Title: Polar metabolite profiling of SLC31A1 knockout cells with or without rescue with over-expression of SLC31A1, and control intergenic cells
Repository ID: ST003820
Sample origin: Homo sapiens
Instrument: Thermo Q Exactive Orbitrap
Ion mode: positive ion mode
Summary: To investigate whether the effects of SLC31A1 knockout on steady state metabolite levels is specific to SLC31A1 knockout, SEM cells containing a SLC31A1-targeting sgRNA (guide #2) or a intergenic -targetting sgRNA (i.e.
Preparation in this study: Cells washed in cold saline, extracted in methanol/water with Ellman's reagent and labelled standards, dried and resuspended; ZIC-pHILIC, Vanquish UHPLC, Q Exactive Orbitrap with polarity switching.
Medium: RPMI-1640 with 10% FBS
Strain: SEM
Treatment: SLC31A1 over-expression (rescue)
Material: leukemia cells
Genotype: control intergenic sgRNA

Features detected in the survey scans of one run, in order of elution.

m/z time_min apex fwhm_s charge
721.778 17.96 6.1e5 22 -
766.744 17.96 5.3e5 13 -
340.865 17.96 5.1e5 27 -
859.711 17.96 4.2e5 10 -
186.956 17.96 2.8e5 29 -
549.868 17.96 2.7e5 25 -
784.780 17.96 2.7e5 13 -
625.803 17.99 5.7e5 17 -
753.748 17.99 4.8e5 19 -
356.899 17.99 2.9e5 25 -
128.915 18.01 1.1e6 24 -
128.993 18.01 8.6e5 11 -
236.933 18.01 4.0e5 25 -
128.972 18.01 3.9e5 29 -
128.989 18.01 3.4e5 29 -
358.881 18.01 2.5e5 16 -
128.965 18.04 5.2e5 25 -
84.911 18.07 5.9e5 14 -
94.929 18.12 1.3e6 5 -
780.713 18.12 7.2e5 10 -
820.732 18.12 4.8e5 10 -
140.971 18.12 3.9e5 19 -
732.804 18.12 2.6e5 10 -
330.877 18.15 3.3e6 11 -
436.841 18.15 2.7e6 10 -
89.107 18.15 2.3e6 8 -
608.777 18.15 2.0e6 11 -
674.748 18.15 1.5e6 10 -
524.821 18.15 1.2e6 10 -
546.803 18.15 1.1e6 11 -
630.784 18.15 9.7e5 11 -
652.767 18.15 9.0e5 11 -
502.839 18.15 8.7e5 11 -
608.803 18.15 7.7e5 14 -
586.821 18.15 7.7e5 8 -
692.786 18.15 7.0e5 8 -
714.741 18.15 6.7e5 10 -
714.768 18.15 6.3e5 11 -
374.866 18.15 6.0e5 11 -
736.749 18.15 5.4e5 13 -
798.751 18.15 4.8e5 11 -
228.006 18.15 4.6e5 11 -
370.869 18.15 4.3e5 11 -
758.732 18.15 4.0e5 10 -
648.822 18.15 3.9e5 8 -
564.840 18.15 3.6e5 11 -
610.776 18.15 2.7e5 8 -
776.768 18.15 2.5e5 6 -
754.786 18.15 2.5e5 8 -
334.874 18.17 2.9e6 11 -
418.856 18.17 1.9e6 11 -
440.838 18.17 1.9e6 11 -
268.902 18.17 1.2e6 13 -
480.857 18.17 7.4e5 11 -
312.892 18.17 7.3e5 13 -
624.751 18.17 7.1e5 8 -
228.910 18.17 5.0e5 13 -
670.803 18.17 4.7e5 14 -
542.857 18.17 4.5e5 10 -
396.874 18.17 4.5e5 10 -
796.688 18.17 3.5e5 6 -
708.760 18.17 2.9e5 5 -
730.714 18.17 2.5e5 6 -
478.794 18.20 2.5e6 10 -
518.787 18.20 1.8e6 10 -
584.759 18.20 1.5e6 8 -
186.918 18.20 8.5e5 13 -
452.815 18.20 8.3e5 10 -
144.933 18.20 6.1e5 13 -
562.777 18.20 6.0e5 11 -
690.722 18.20 5.7e5 8 -
144.932 18.20 4.9e5 14 -
668.741 18.20 4.9e5 8 -
646.759 18.20 4.4e5 8 -
226.910 18.20 4.1e5 10 -
480.792 18.20 3.8e5 8 -
624.777 18.20 3.7e5 8 -
602.795 18.20 2.5e5 10 -
586.757 18.20 2.4e5 6 -
350.848 18.23 1.9e6 10 -
494.768 18.23 1.8e6 10 1
346.851 18.23 1.3e6 10 -
434.830 18.23 1.2e6 10 -
534.761 18.23 1.1e6 8 -
600.732 18.23 9.4e5 10 -
456.812 18.23 9.1e5 10 -
414.820 18.23 7.2e5 8 -
496.831 18.23 5.8e5 10 -
518.813 18.23 5.4e5 8 -
540.795 18.23 5.4e5 8 -
640.725 18.23 4.4e5 8 -
578.751 18.23 4.1e5 8 -
662.733 18.23 3.9e5 6 -
684.715 18.23 3.4e5 6 -
706.697 18.23 3.3e5 8 -
558.831 18.23 3.0e5 10 -
520.785 18.23 3.0e5 8 -
640.751 18.23 2.8e5 8 -
664.793 18.23 2.7e5 11 -
602.731 18.23 2.6e5 6 -
